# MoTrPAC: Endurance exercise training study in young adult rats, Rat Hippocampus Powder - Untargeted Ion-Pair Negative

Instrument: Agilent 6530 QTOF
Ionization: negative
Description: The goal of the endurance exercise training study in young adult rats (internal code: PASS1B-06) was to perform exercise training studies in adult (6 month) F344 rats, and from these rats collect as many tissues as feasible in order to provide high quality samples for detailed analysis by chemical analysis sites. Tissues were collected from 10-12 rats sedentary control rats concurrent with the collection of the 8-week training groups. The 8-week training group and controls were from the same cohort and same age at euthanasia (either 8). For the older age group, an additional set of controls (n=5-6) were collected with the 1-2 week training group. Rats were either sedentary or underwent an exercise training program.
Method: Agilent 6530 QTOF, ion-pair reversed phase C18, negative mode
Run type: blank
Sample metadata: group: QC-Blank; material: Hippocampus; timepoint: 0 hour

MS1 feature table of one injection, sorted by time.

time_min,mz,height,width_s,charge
7.12,660.923,7.3e2,24,-
7.14,398.982,1.3e3,48,-
7.14,864.928,1.1e3,16,-
7.14,605.970,8.5e2,12,-
7.14,798.939,8.0e2,8,-
7.14,601.937,7.1e2,7,-
7.14,614.980,7.0e2,17,-
7.14,858.905,5.4e2,6,-
7.16,618.915,1.1e3,22,-
7.16,572.986,9.1e2,15,-
7.16,526.966,8.7e2,6,-
7.16,681.962,8.2e2,28,-
7.16,732.945,7.3e2,12,-
7.17,464.989,1.4e3,18,-
7.17,810.968,7.8e2,6,-
7.17,705.975,7.1e2,13,-
7.17,118.926,6.7e2,9,-
7.19,804.951,1.5e3,51,-
7.19,583.962,9.8e2,35,-
7.19,910.968,8.7e2,37,-
7.19,665.965,8.4e2,43,-
7.19,626.933,7.6e2,12,-
7.19,542.933,7.5e2,10,-
7.19,484.985,7.5e2,8,-
7.19,776.903,6.7e2,14,-
7.19,490.155,6.0e2,9,-
7.21,574.958,1.3e3,14,-
7.21,486.973,8.6e2,10,-
7.21,846.935,8.2e2,32,-
7.21,689.951,7.3e2,14,-
7.22,638.970,1.2e3,15,-
7.22,382.985,9.8e2,30,-
7.22,601.950,8.9e2,11,-
7.22,806.952,8.0e2,19,-
7.22,670.010,7.9e2,14,-
7.22,735.899,7.4e2,10,-
7.22,765.932,5.9e2,9,-
7.22,831.946,5.5e2,7,-
7.24,588.007,1.3e3,90,-
7.24,577.935,1.1e3,13,-
7.24,800.925,1.1e3,8,-
7.24,560.949,7.5e2,7,-
7.24,512.021,6.8e2,23,-
7.24,541.970,6.4e2,13,-
7.24,594.930,5.6e2,8,-
7.26,478.982,6.2e2,10,-
7.27,640.944,1.5e3,19,-
7.27,700.927,1.4e3,28,-
7.27,713.969,1.1e3,17,-
7.27,764.948,1.1e3,7,-
7.27,782.918,1.0e3,10,-
7.27,708.940,9.7e2,9,-
7.27,625.950,9.4e2,17,-
7.27,483.959,9.1e2,14,-
7.27,627.010,8.2e2,8,-
7.27,670.003,8.2e2,6,-
7.27,756.947,8.1e2,19,-
7.27,566.972,7.9e2,18,-
7.27,458.967,7.8e2,11,-
7.27,916.987,7.6e2,20,-
7.29,701.921,9.5e2,11,-
7.29,636.883,7.7e2,6,-
7.29,738.965,7.6e2,34,-
7.29,659.939,7.4e2,18,-
7.29,215.922,7.2e2,11,-
7.31,752.982,1.6e3,51,-
7.31,425.972,1.4e3,12,-
7.31,724.940,1.0e3,11,-
7.31,728.958,9.1e2,19,-
7.31,572.994,8.4e2,13,-
7.31,523.974,7.5e2,26,-
7.31,957.967,7.1e2,32,-
7.31,258.991,6.2e2,6,-
7.31,543.006,6.1e2,9,-
7.32,429.015,1.8e3,12,-
7.32,564.974,1.0e3,18,-
7.32,510.944,8.8e2,26,-
7.32,717.011,8.5e2,18,-
7.32,922.917,8.0e2,10,-
7.32,520.964,7.7e2,8,-
7.32,614.926,7.7e2,10,-
7.32,223.020,7.5e2,8,-
7.32,619.912,7.0e2,7,-
7.32,532.921,6.0e2,6,-
7.32,678.911,5.6e2,10,-
7.34,828.968,1.5e3,33,-
7.34,682.957,1.5e3,25,-
7.34,143.992,1.4e3,44,-
7.34,888.927,8.1e2,9,-
7.34,836.860,5.8e2,13,-
7.36,524.972,1.5e3,43,-
7.36,642.948,1.2e3,11,-
7.36,620.999,1.0e3,53,-
7.36,602.967,9.0e2,19,-
7.36,696.976,8.2e2,14,-
7.37,616.922,1.2e3,10,-
7.37,822.923,1.1e3,13,-
7.37,671.983,1.0e3,39,-
7.37,481.987,8.5e2,21,-
7.37,806.935,8.2e2,11,-
7.37,683.947,7.3e2,31,-
7.37,1040.040,7.0e2,15,-
7.37,578.932,5.6e2,13,-
7.39,656.956,1.1e3,7,-
7.39,501.958,9.5e2,50,-
7.39,525.959,8.8e2,9,-
7.39,547.987,7.8e2,15,-
7.39,717.936,5.5e2,10,-
7.41,631.024,1.1e3,24,-
7.41,816.908,7.8e2,8,-
7.41,723.950,7.7e2,11,-
7.41,132.946,7.2e2,9,-
7.41,868.976,7.1e2,30,-
7.41,711.994,5.8e2,16,-
7.42,744.989,1.1e3,36,-
7.42,906.926,1.0e3,9,-
7.42,607.945,8.8e2,18,-
7.42,780.955,8.6e2,27,-
7.42,789.949,7.7e2,8,-
7.42,696.914,7.3e2,14,-
7.42,738.892,5.7e2,10,-
7.44,782.933,1.3e3,52,-
7.44,547.990,1.2e3,22,-
7.44,660.930,9.5e2,17,-
7.44,753.979,8.9e2,8,-
7.44,904.946,7.3e2,8,-
7.44,565.966,7.1e2,5,-
7.44,712.962,7.0e2,4,-
7.45,624.952,1.1e3,8,-
7.45,702.918,7.0e2,17,-
7.45,605.975,6.7e2,17,-
7.47,786.980,1.3e3,33,-
7.47,534.934,7.7e2,11,-
7.47,642.933,7.4e2,12,-
7.47,334.980,7.0e2,7,-
7.47,800.917,6.3e2,10,-
7.47,661.913,5.8e2,5,-
7.49,299.006,1.7e3,33,-
7.49,635.009,1.0e3,12,-
7.49,674.945,8.9e2,28,-
7.49,798.931,8.8e2,5,-
7.49,614.978,6.8e2,11,-
7.49,532.917,6.5e2,10,-
7.49,888.945,6.0e2,11,-
7.49,992.968,5.5e2,17,-
7.50,618.924,1.2e3,14,-
7.50,834.984,1.2e3,87,-
7.50,644.986,1.2e3,34,-
7.50,588.976,1.2e3,11,-
7.50,740.937,1.1e3,8,-
7.50,829.972,6.2e2,17,-
7.52,538.996,1.4e3,39,-
7.52,616.914,1.1e3,12,-
7.52,762.958,1.1e3,33,-
7.52,536.908,1.1e3,9,-
7.52,572.984,8.1e2,11,-
7.52,523.971,7.3e2,9,-
7.52,768.963,7.0e2,6,-
7.54,601.938,1.4e3,17,-
7.54,740.903,9.6e2,8,-
7.54,525.949,8.4e2,12,-
7.54,602.955,8.2e2,20,-
7.54,694.919,5.4e2,7,-
7.55,640.951,1.6e3,19,-
7.55,215.921,1.2e3,17,-
7.55,751.004,1.0e3,34,-
7.55,666.959,8.1e2,4,-
7.55,718.913,7.1e2,8,-
7.55,553.002,6.2e2,14,-
7.55,609.339,6.0e2,7,-
7.55,858.916,5.9e2,9,-
7.55,747.966,5.4e2,12,-
7.57,698.939,1.6e3,22,-
7.57,618.179,1.4e3,10,-
7.57,467.023,1.3e3,48,-
7.57,476.139,1.0e3,29,-
7.57,740.943,1.0e3,6,-
7.57,616.946,9.3e2,15,-
7.57,806.954,8.3e2,6,-
7.57,784.154,7.1e2,7,-
7.57,612.908,7.0e2,8,-
7.57,692.912,7.0e2,7,-
7.59,296.184,1.7e3,21,-
7.59,638.972,1.5e3,13,-
7.59,627.016,1.3e3,16,-
7.59,698.952,1.1e3,9,-
7.59,465.988,1.1e3,42,-
7.59,624.195,1.1e3,16,-
7.59,716.926,9.9e2,15,-
7.59,513.990,9.6e2,38,-
7.59,717.005,8.6e2,22,-
7.59,540.929,8.4e2,14,-
7.59,810.963,7.9e2,14,-
7.59,633.030,7.4e2,10,-
7.59,590.118,6.2e2,12,-
7.59,519.939,5.8e2,12,-
7.60,629.993,1.1e3,81,-
7.60,595.995,1.1e3,20,-
7.60,574.966,9.9e2,20,-
7.60,557.125,9.4e2,19,-
